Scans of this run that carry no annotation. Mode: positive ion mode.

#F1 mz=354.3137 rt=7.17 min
masses = [99.061, 111.114, 113.077, 122.065, 129.067, 147.082, 148.081, 149.098, 228.124, 234.188, 275.244, 295.225, 295.288, 313.294, 314.297, 331.302, 332.299, 354.319];
heights = [10.6, 20.6, 19.0, 16.6, 11.9, 13.3, 21.2, 14.5, 10.2, 9.7, 11.2, 9.7, 10.9, 16.3, 11.2, 94.4, 9.7, 100.0];

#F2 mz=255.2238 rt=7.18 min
masses = [94.972, 95.072, 140.980, 213.041, 219.200, 233.895, 255.226];
heights = [100.0, 59.4, 57.4, 79.2, 18.8, 66.3, 40.6];

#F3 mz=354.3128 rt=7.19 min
masses = [95.016, 99.059, 117.071, 129.071, 131.085, 171.095, 198.184, 228.119, 275.219, 295.193, 310.303, 313.290, 329.320, 331.300, 332.313, 333.301, 352.294, 354.317];
heights = [7.7, 9.7, 23.0, 9.2, 4.7, 4.4, 5.5, 13.1, 7.3, 5.6, 5.3, 17.1, 5.0, 100.0, 10.9, 8.2, 4.4, 86.4];

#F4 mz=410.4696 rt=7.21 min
masses = [158.185, 167.085, 221.187, 296.032, 298.336, 346.021, 348.279, 351.238, 391.314, 410.466];
heights = [10.1, 19.1, 12.9, 12.7, 14.1, 9.0, 6.4, 10.8, 18.2, 100.0];

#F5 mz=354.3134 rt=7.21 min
masses = [75.020, 101.040, 113.073, 139.090, 140.074, 140.099, 147.090, 263.075, 280.918, 295.285, 313.269, 313.299, 319.078, 331.299, 332.300, 349.312, 352.346, 354.317];
heights = [5.3, 11.6, 6.0, 5.3, 3.3, 2.3, 8.9, 5.4, 3.6, 5.0, 10.8, 8.6, 7.1, 65.4, 28.1, 6.1, 5.6, 100.0];

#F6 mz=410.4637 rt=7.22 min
masses = [80.944, 128.069, 190.016, 297.330, 300.061, 363.994, 373.072, 377.304, 390.950, 408.159, 410.468];
heights = [12.4, 4.1, 7.3, 8.0, 6.6, 10.4, 12.4, 8.6, 9.0, 9.3, 100.0];

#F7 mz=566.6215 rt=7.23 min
masses = [187.060, 205.076, 240.260, 268.116, 297.324, 358.716, 385.315, 401.224, 430.702, 484.111, 504.828, 529.007, 543.250, 564.647, 566.621];
heights = [8.5, 9.2, 9.2, 9.9, 3.9, 8.4, 7.7, 13.0, 8.5, 9.6, 9.2, 5.6, 9.6, 24.7, 100.0];

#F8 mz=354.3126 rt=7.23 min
masses = [93.031, 100.074, 157.160, 164.919, 196.997, 228.117, 289.168, 295.278, 311.277, 313.288, 314.300, 318.983, 331.301, 331.386, 332.304, 333.304, 352.362, 354.316];
heights = [12.1, 10.8, 8.2, 8.3, 9.9, 7.9, 7.6, 12.6, 9.9, 25.0, 7.5, 10.6, 100.0, 8.0, 15.7, 8.0, 9.6, 91.3];

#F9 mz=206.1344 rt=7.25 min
masses = [125.991, 165.923, 170.114, 188.126, 206.136];
heights = [14.1, 12.3, 14.4, 12.4, 100.0];

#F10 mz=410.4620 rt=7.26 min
masses = [80.952, 228.125, 251.866, 287.084, 297.208, 298.337, 354.232, 388.078, 390.313, 410.468];
heights = [11.6, 16.3, 10.4, 14.6, 3.0, 10.9, 5.4, 7.7, 17.8, 100.0];

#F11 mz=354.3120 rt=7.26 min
masses = [89.035, 97.097, 99.059, 101.040, 103.058, 117.072, 129.074, 229.119, 295.271, 297.075, 313.291, 321.281, 331.301, 331.346, 332.303, 349.313, 350.313, 354.316];
heights = [13.3, 5.5, 7.7, 7.6, 6.1, 6.1, 5.5, 9.3, 12.5, 8.3, 18.6, 6.0, 79.1, 6.8, 9.5, 9.5, 6.4, 100.0];

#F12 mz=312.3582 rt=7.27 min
masses = [85.099, 138.035, 168.112, 250.758, 255.861, 267.236, 288.038, 295.137, 308.893];
heights = [100.0, 38.1, 81.0, 71.4, 86.9, 83.3, 76.2, 13.1, 81.0];

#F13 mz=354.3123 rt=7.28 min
masses = [99.069, 114.076, 131.087, 189.177, 207.211, 227.218, 228.112, 265.237, 296.278, 313.290, 313.348, 314.288, 331.300, 331.400, 332.303, 336.296, 338.344, 354.318];
heights = [14.4, 16.6, 17.7, 10.3, 16.4, 9.6, 10.3, 8.1, 12.0, 24.9, 15.3, 14.4, 51.8, 12.0, 19.8, 14.1, 13.0, 100.0];

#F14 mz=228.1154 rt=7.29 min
masses = [159.944, 186.949, 199.924, 210.815, 228.119];
heights = [8.0, 4.4, 10.2, 7.8, 100.0];

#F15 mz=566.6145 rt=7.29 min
masses = [177.116, 228.115, 239.192, 281.294, 296.327, 332.953, 357.179, 375.858, 376.934, 381.247, 388.681, 391.307, 418.036, 441.092, 483.988, 485.987, 502.748, 564.620];
heights = [56.7, 33.0, 75.3, 51.6, 65.0, 48.5, 38.2, 48.5, 100.0, 57.7, 49.5, 67.0, 51.6, 80.4, 58.8, 57.7, 82.5, 93.8];

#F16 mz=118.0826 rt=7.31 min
masses = [83.929, 108.908, 110.007, 118.085];
heights = [12.9, 18.8, 19.3, 100.0];

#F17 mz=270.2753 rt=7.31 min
masses = [111.117, 125.094, 135.948, 158.150, 159.152, 228.978, 270.276];
heights = [6.6, 10.0, 12.8, 9.1, 9.6, 8.2, 100.0];

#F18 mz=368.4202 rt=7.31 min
masses = [101.067, 198.859, 227.064, 228.114, 249.827, 299.188, 301.952, 326.203, 344.175, 364.791, 368.424];
heights = [11.0, 9.9, 9.0, 10.1, 11.9, 2.4, 11.4, 12.1, 7.5, 6.9, 100.0];

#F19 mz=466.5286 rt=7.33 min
masses = [234.016, 270.306, 277.901, 292.981, 301.174, 317.946, 320.854, 349.268, 390.199, 441.841, 448.950, 449.835, 466.532];
heights = [5.0, 11.8, 8.3, 7.8, 2.3, 8.5, 2.8, 5.1, 7.4, 5.7, 8.4, 9.8, 100.0];

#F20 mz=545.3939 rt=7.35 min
masses = [177.091, 225.908, 261.924, 305.136, 335.212, 384.683, 435.183, 460.157, 468.701, 498.492, 504.260, 506.196, 543.146, 545.395];
heights = [3.7, 13.1, 9.4, 9.4, 10.4, 9.6, 9.0, 8.1, 9.2, 13.1, 9.6, 9.0, 10.1, 100.0];

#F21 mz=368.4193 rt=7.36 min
masses = [163.016, 166.061, 172.059, 185.132, 208.886, 211.914, 228.118, 234.971, 239.061, 247.835, 282.188, 310.870, 314.801, 317.327, 344.172, 368.423];
heights = [7.0, 9.3, 9.3, 9.5, 9.1, 8.6, 17.0, 10.1, 9.5, 3.9, 3.9, 3.1, 8.2, 3.1, 5.5, 100.0];

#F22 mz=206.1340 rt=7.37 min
masses = [76.075, 103.074, 155.973, 165.109, 170.124, 188.124, 206.138];
heights = [9.1, 16.9, 7.6, 6.8, 7.4, 17.7, 100.0];

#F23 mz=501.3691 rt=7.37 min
masses = [160.953, 180.148, 324.733, 355.855, 359.368, 359.414, 374.829, 384.801, 481.443, 483.916, 501.376];
heights = [8.7, 9.1, 8.4, 5.4, 3.0, 3.5, 3.3, 3.8, 6.3, 11.7, 100.0];

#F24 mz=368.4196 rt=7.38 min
masses = [158.982, 169.066, 178.098, 222.920, 323.994, 327.903, 366.061, 368.425];
heights = [8.1, 1.7, 9.5, 4.7, 7.7, 13.8, 6.2, 100.0];

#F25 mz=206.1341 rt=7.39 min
masses = [187.067, 188.124];
heights = [8.9, 100.0];

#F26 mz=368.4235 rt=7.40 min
masses = [166.068, 196.860, 313.175, 326.159, 328.733, 361.980, 368.425];
heights = [10.9, 3.6, 6.1, 5.9, 5.6, 7.9, 100.0];

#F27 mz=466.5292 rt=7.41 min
masses = [80.949, 149.024, 200.847, 214.254, 223.056, 231.973, 259.967, 291.088, 299.351, 356.066, 382.855, 384.371, 426.230, 429.969, 431.193, 442.784, 464.306, 466.530];
heights = [9.2, 9.8, 2.4, 19.4, 8.3, 9.1, 7.7, 8.5, 5.6, 2.7, 3.9, 10.8, 9.6, 6.6, 5.5, 5.8, 7.6, 100.0];

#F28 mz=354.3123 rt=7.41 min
masses = [76.026, 99.060, 101.036, 111.060, 115.959, 117.073, 118.029, 141.111, 147.082, 260.207, 285.265, 295.273, 296.284, 313.289, 331.304, 332.306, 333.293, 354.316];
heights = [10.5, 10.2, 14.6, 9.7, 9.7, 9.7, 11.9, 13.3, 20.1, 10.6, 12.4, 9.4, 9.7, 66.9, 93.2, 26.9, 12.1, 100.0];

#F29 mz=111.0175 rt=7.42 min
masses = [97.005, 100.012, 111.019];
heights = [75.2, 77.9, 100.0];

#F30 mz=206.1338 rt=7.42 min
masses = [76.075, 102.052, 165.072, 170.119, 188.126, 206.134];
heights = [8.8, 7.8, 10.1, 7.4, 30.1, 100.0];

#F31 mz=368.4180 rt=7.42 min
masses = [117.089, 178.905, 195.895, 203.007, 228.122, 239.253, 267.258, 322.838, 327.136, 368.423];
heights = [6.2, 6.8, 6.3, 8.0, 10.8, 11.1, 3.1, 4.5, 5.9, 100.0];

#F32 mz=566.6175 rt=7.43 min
masses = [98.059, 228.115, 230.785, 308.758, 334.996, 382.690, 476.927, 506.687, 521.083, 522.116, 531.035, 563.570, 564.610, 564.647, 566.622];
heights = [16.2, 8.6, 4.4, 13.3, 10.1, 14.0, 13.8, 12.5, 8.6, 9.8, 18.2, 12.3, 13.0, 17.9, 100.0];

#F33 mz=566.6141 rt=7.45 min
masses = [298.341, 310.305, 311.310, 328.728, 329.316, 339.851, 379.085, 437.920, 453.112, 465.693, 487.021, 496.112, 564.637];
heights = [51.5, 70.7, 97.0, 43.4, 86.9, 56.6, 53.5, 59.6, 87.8, 100.0, 16.2, 45.4, 93.9];

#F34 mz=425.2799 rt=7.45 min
masses = [223.874, 228.112, 257.290, 281.154, 345.983, 362.775, 384.805, 423.263, 425.285];
heights = [18.3, 12.7, 5.4, 16.8, 3.9, 16.6, 6.2, 12.9, 100.0];

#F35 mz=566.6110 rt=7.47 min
masses = [115.962, 218.009, 224.087, 277.040, 313.947, 354.028, 361.984, 363.060, 383.857, 389.082, 480.754, 487.134, 505.464, 522.945, 525.189, 546.768, 563.498, 564.627];
heights = [56.4, 50.8, 54.8, 58.0, 46.0, 63.7, 57.3, 58.9, 42.7, 35.5, 53.2, 66.9, 39.5, 37.1, 62.9, 43.5, 66.9, 100.0];

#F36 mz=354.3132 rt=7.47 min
masses = [77.004, 99.056, 99.077, 101.038, 132.092, 147.055, 147.083, 265.231, 294.875, 295.196, 313.289, 314.288, 331.300, 332.300, 333.298, 334.307, 352.328, 354.315];
heights = [3.6, 5.0, 5.0, 6.3, 3.6, 4.3, 3.6, 3.6, 4.6, 3.8, 13.4, 7.4, 41.2, 17.7, 3.5, 3.2, 3.1, 100.0];

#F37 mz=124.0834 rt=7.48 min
masses = [115.956, 124.085];
heights = [2.7, 100.0];

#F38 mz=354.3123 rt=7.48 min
masses = [89.040, 97.042, 99.058, 101.038, 113.084, 131.079, 141.104, 187.152, 212.109, 218.019, 295.276, 313.290, 314.285, 331.301, 331.378, 332.299, 350.324, 354.315];
heights = [9.0, 6.7, 16.3, 10.8, 8.3, 6.6, 9.8, 7.6, 8.3, 8.8, 5.9, 12.2, 8.9, 86.5, 7.8, 27.8, 6.7, 100.0];

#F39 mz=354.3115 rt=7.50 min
masses = [99.047, 111.060, 117.070, 127.092, 129.074, 147.098, 208.816, 225.232, 264.042, 273.055, 295.286, 313.291, 314.291, 331.302, 331.377, 332.303, 337.274, 349.316];
heights = [6.3, 7.8, 9.3, 9.8, 16.2, 8.5, 5.4, 11.1, 7.4, 5.4, 8.1, 11.0, 6.6, 100.0, 8.5, 30.4, 13.7, 5.5];

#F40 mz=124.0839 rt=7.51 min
masses = [106.027, 114.960, 124.085];
heights = [6.6, 3.4, 100.0];

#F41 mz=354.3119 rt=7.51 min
masses = [75.024, 99.061, 103.053, 113.076, 117.073, 131.086, 145.102, 170.097, 251.279, 265.222, 314.292, 329.302, 331.301, 332.297, 332.403, 333.287, 336.327, 349.305];
heights = [6.4, 29.3, 6.2, 7.3, 7.7, 10.3, 6.4, 12.8, 7.7, 6.2, 27.9, 6.4, 100.0, 29.4, 7.0, 7.5, 5.8, 6.8];

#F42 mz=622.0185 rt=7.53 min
masses = [185.982, 193.948, 228.109, 228.911, 229.919, 274.935, 310.018, 325.122, 344.833, 355.792, 394.973, 411.976, 451.221, 455.985, 477.996, 520.708, 539.997, 622.024];
heights = [9.6, 4.9, 9.0, 7.3, 12.2, 10.0, 6.9, 9.6, 6.5, 12.1, 7.6, 8.9, 10.8, 5.3, 11.5, 7.6, 11.1, 100.0];

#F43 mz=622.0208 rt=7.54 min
masses = [107.966, 167.934, 250.908, 254.926, 279.085, 287.949, 288.925, 295.099, 302.850, 352.956, 353.303, 366.123, 475.991, 539.966, 540.012, 543.854, 620.165, 622.028];
heights = [13.3, 9.3, 11.2, 8.4, 7.1, 9.8, 8.1, 5.8, 10.2, 7.7, 8.5, 6.8, 6.6, 8.9, 8.5, 10.2, 13.9, 100.0];

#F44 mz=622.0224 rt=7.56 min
masses = [227.929, 245.947, 264.084, 264.920, 288.925, 329.956, 333.945, 393.975, 411.944, 414.939, 456.002, 467.945, 475.994, 540.021, 550.195, 581.684, 582.885, 622.031];
heights = [9.7, 14.1, 11.0, 10.8, 14.6, 14.1, 13.5, 25.3, 12.9, 12.4, 22.8, 10.5, 10.6, 19.2, 11.6, 12.5, 10.3, 100.0];

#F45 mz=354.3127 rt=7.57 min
masses = [80.946, 95.015, 97.042, 99.059, 111.120, 113.078, 131.081, 147.081, 249.886, 295.279, 296.315, 313.294, 314.297, 314.333, 331.301, 332.317, 336.305, 354.316];
heights = [6.1, 6.3, 5.6, 9.2, 6.3, 10.3, 5.0, 4.5, 5.9, 6.4, 4.6, 18.6, 7.8, 4.5, 87.9, 9.3, 12.1, 100.0];

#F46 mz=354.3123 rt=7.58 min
masses = [97.089, 99.060, 116.047, 140.091, 148.086, 186.169, 239.195, 251.268, 295.277, 295.299, 313.289, 313.366, 314.286, 331.302, 331.368, 332.303, 349.274, 349.311];
heights = [7.5, 9.1, 6.1, 7.3, 6.4, 6.0, 7.5, 8.5, 6.4, 6.6, 18.2, 5.7, 7.0, 100.0, 8.1, 29.1, 6.4, 6.6];

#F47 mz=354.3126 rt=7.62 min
masses = [85.047, 95.013, 99.061, 102.035, 118.030, 131.087, 196.860, 228.122, 236.231, 256.217, 285.250, 297.019, 313.290, 329.282, 331.301, 332.305, 336.304, 349.307];
heights = [8.0, 6.0, 7.0, 9.7, 6.0, 8.6, 8.7, 10.5, 5.9, 9.0, 7.0, 6.6, 35.9, 8.3, 100.0, 27.2, 8.0, 15.3];

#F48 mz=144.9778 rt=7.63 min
masses = [102.063, 116.974, 121.964, 127.970, 131.954];
heights = [35.1, 31.1, 100.0, 27.6, 10.1];

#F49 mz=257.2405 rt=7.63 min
masses = [103.072, 139.107, 153.129, 158.115, 189.168, 195.174, 196.864, 215.138, 217.155, 235.894, 257.243];
heights = [13.0, 25.6, 20.9, 20.4, 22.2, 11.2, 14.6, 19.3, 16.5, 10.7, 100.0];

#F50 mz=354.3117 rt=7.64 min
masses = [85.097, 103.074, 117.067, 127.091, 131.084, 183.096, 226.950, 228.934, 248.850, 268.822, 295.288, 313.291, 314.295, 331.302, 332.301, 341.191, 352.349, 354.315];
heights = [7.4, 5.6, 11.6, 8.7, 5.3, 5.6, 6.7, 5.9, 5.6, 7.1, 12.3, 20.4, 7.0, 86.8, 33.9, 5.5, 6.4, 100.0];

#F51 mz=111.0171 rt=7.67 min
masses = [88.004, 91.007, 100.009, 106.013, 111.020];
heights = [60.7, 100.0, 60.1, 54.6, 52.1];

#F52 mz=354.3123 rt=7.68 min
masses = [77.004, 95.085, 97.043, 99.059, 103.052, 117.069, 119.033, 129.076, 131.089, 228.112, 295.277, 311.272, 313.291, 314.294, 331.301, 332.309, 333.303, 354.316];
heights = [12.5, 5.8, 7.0, 12.1, 6.4, 5.3, 5.4, 7.7, 14.2, 7.6, 11.9, 6.2, 21.2, 6.8, 64.3, 8.3, 8.9, 100.0];

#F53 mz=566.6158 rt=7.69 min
masses = [80.955, 196.863, 298.343, 313.166, 314.348, 365.849, 421.801, 432.969, 440.096, 481.053, 482.013, 532.755, 546.517, 563.594, 564.108, 564.599, 564.641, 566.622];
heights = [13.4, 5.7, 10.1, 9.4, 9.5, 6.2, 10.1, 15.2, 10.3, 14.5, 13.6, 8.8, 9.9, 7.2, 7.7, 13.0, 84.6, 100.0];

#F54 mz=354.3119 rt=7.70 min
masses = [77.004, 99.062, 105.035, 117.072, 131.085, 139.146, 149.109, 188.146, 251.269, 313.290, 314.287, 315.286, 331.299, 332.304, 336.312, 337.278, 349.319, 354.314];
heights = [5.1, 6.7, 5.2, 9.1, 14.1, 6.1, 6.5, 5.3, 9.1, 19.7, 9.0, 6.4, 72.8, 12.8, 5.1, 5.1, 7.4, 100.0];

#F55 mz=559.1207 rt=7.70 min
masses = [198.865, 223.056, 224.056, 262.952, 268.982, 268.999, 281.809, 282.054, 285.045, 355.997, 357.061, 359.063, 372.116, 373.098, 521.135, 556.276, 557.071, 559.128];
heights = [3.7, 5.1, 4.1, 4.5, 3.6, 3.1, 3.1, 3.2, 2.9, 2.9, 6.8, 5.6, 2.9, 3.1, 3.1, 5.6, 3.0, 100.0];

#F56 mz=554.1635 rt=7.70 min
masses = [207.033, 209.028, 223.052, 225.038, 266.996, 268.011, 281.048, 284.999, 297.089, 299.061, 300.066, 301.052, 355.066, 356.076, 371.103, 372.101, 373.106, 550.623];
heights = [37.6, 17.4, 18.9, 33.3, 31.1, 20.6, 27.6, 31.7, 23.3, 22.2, 15.4, 22.8, 33.2, 16.1, 100.0, 16.9, 15.0, 18.0];

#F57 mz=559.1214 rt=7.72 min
masses = [100.082, 117.966, 252.962, 260.817, 303.999, 342.041, 356.070, 357.072, 357.102, 358.076, 370.748, 371.090, 371.122, 373.096, 414.985, 422.954, 518.175, 549.300];
heights = [71.2, 100.0, 56.8, 71.2, 50.4, 57.6, 46.0, 51.8, 78.4, 49.6, 54.0, 51.1, 43.2, 79.8, 42.4, 63.3, 45.3, 70.5];

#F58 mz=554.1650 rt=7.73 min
masses = [199.169, 223.058, 225.044, 242.979, 266.097, 266.994, 281.044, 282.062, 283.044, 285.011, 355.070, 356.061, 371.095, 372.104, 373.087, 409.801, 528.997, 551.632];
heights = [17.6, 20.3, 25.6, 15.4, 14.6, 37.5, 18.0, 11.7, 14.3, 24.8, 21.1, 26.8, 100.0, 14.3, 13.1, 13.3, 20.7, 30.1];

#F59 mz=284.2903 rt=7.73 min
masses = [93.066, 97.064, 164.923, 199.894, 228.118, 265.186, 282.216, 284.291];
heights = [9.9, 11.6, 13.8, 11.0, 21.1, 15.4, 9.9, 100.0];

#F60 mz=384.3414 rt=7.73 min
masses = [111.116, 113.077, 121.098, 196.855, 257.110, 273.938, 301.136, 304.297, 322.859, 334.260, 338.341, 339.351, 368.354];
heights = [29.2, 39.3, 36.1, 24.2, 33.8, 13.7, 27.9, 26.5, 28.3, 8.2, 100.0, 96.8, 26.5];

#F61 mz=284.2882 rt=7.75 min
masses = [80.940, 113.077, 179.138, 215.889, 228.113, 234.171, 243.886, 247.235, 261.893, 268.772, 282.276, 284.292];
heights = [7.6, 8.2, 14.0, 7.5, 17.6, 4.9, 21.7, 5.5, 5.2, 6.9, 10.9, 100.0];

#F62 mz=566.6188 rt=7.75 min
masses = [235.053, 239.119, 282.280, 283.282, 298.344, 310.301, 310.818, 312.326, 313.330, 394.903, 399.199, 441.739, 448.865, 471.779, 487.283, 561.694, 564.641, 566.626];
heights = [6.9, 9.1, 9.6, 8.4, 8.8, 11.0, 10.5, 17.5, 9.4, 7.1, 6.7, 13.2, 9.4, 9.9, 11.6, 6.9, 51.8, 100.0];

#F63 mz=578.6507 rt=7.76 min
masses = [154.915, 263.858, 366.767, 375.110, 376.799, 407.005, 412.867, 497.915, 532.706, 536.015, 537.890];
heights = [82.0, 66.3, 55.1, 18.0, 98.8, 77.5, 100.0, 37.1, 38.2, 56.2, 65.2];

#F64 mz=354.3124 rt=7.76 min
masses = [77.002, 99.059, 111.060, 113.076, 114.077, 117.071, 129.072, 131.085, 147.099, 221.878, 228.118, 295.282, 313.287, 314.291, 331.303, 332.306, 334.312, 354.316];
heights = [7.6, 6.7, 4.7, 8.7, 5.2, 4.8, 4.3, 5.2, 4.1, 4.3, 6.6, 4.5, 12.4, 5.8, 63.9, 17.9, 4.2, 100.0];

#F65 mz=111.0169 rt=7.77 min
masses = [88.004, 93.043, 109.020, 111.014];
heights = [59.9, 48.0, 100.0, 43.4];

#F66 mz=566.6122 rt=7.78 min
masses = [80.948, 234.026, 298.343, 495.955, 508.149, 510.991, 531.799, 546.411, 563.821, 564.627];
heights = [30.7, 18.5, 32.2, 29.6, 21.8, 14.6, 15.8, 3.9, 19.1, 100.0];

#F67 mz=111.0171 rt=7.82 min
masses = [99.905, 99.997, 100.123, 100.962];
heights = [62.7, 100.0, 74.5, 96.6];

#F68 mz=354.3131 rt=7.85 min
masses = [87.025, 113.074, 123.115, 128.094, 129.070, 147.080, 154.101, 163.084, 225.272, 226.095, 253.278, 284.237, 293.259, 313.291, 331.299, 332.303, 333.303, 354.315];
heights = [3.6, 3.4, 4.2, 2.8, 3.7, 6.4, 4.0, 3.5, 3.2, 3.3, 3.2, 3.5, 2.7, 19.2, 47.4, 17.3, 4.9, 100.0];

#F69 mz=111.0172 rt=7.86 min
masses = [78.999, 100.012, 108.018, 111.018];
heights = [47.4, 56.8, 79.5, 100.0];

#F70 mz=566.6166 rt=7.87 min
masses = [80.937, 218.869, 255.145, 256.810, 305.906, 309.323, 310.119, 359.998, 386.207, 409.756, 428.229, 441.659, 484.948, 517.875, 564.470, 564.604, 564.636, 566.619];
heights = [12.4, 12.3, 12.1, 16.6, 10.7, 8.2, 10.7, 10.9, 15.6, 8.9, 9.8, 9.8, 14.8, 11.5, 13.4, 28.0, 28.5, 100.0];

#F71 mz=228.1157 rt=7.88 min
masses = [125.125, 145.926, 156.977, 158.958, 200.969, 228.118];
heights = [13.4, 17.5, 12.1, 16.3, 8.7, 100.0];

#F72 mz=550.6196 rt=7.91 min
masses = [117.954, 201.002, 271.882, 298.348, 314.758, 346.170, 347.199, 354.292, 417.715, 437.929, 438.717, 447.723, 524.953, 528.491, 539.506, 547.498, 548.494, 550.623];
heights = [10.6, 18.7, 11.3, 10.5, 11.1, 8.4, 9.2, 5.8, 6.8, 8.7, 7.9, 9.0, 8.5, 13.7, 14.2, 9.3, 9.3, 100.0];

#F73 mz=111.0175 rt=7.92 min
masses = [88.998, 91.007, 92.044, 111.020];
heights = [49.6, 100.0, 11.1, 82.0];

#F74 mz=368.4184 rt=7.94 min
masses = [97.100, 228.113, 247.987, 303.969, 341.059, 352.773, 368.421];
heights = [11.3, 6.0, 7.8, 7.4, 10.7, 9.6, 100.0];

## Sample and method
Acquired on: maXis
Run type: blank
Data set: skin swabs
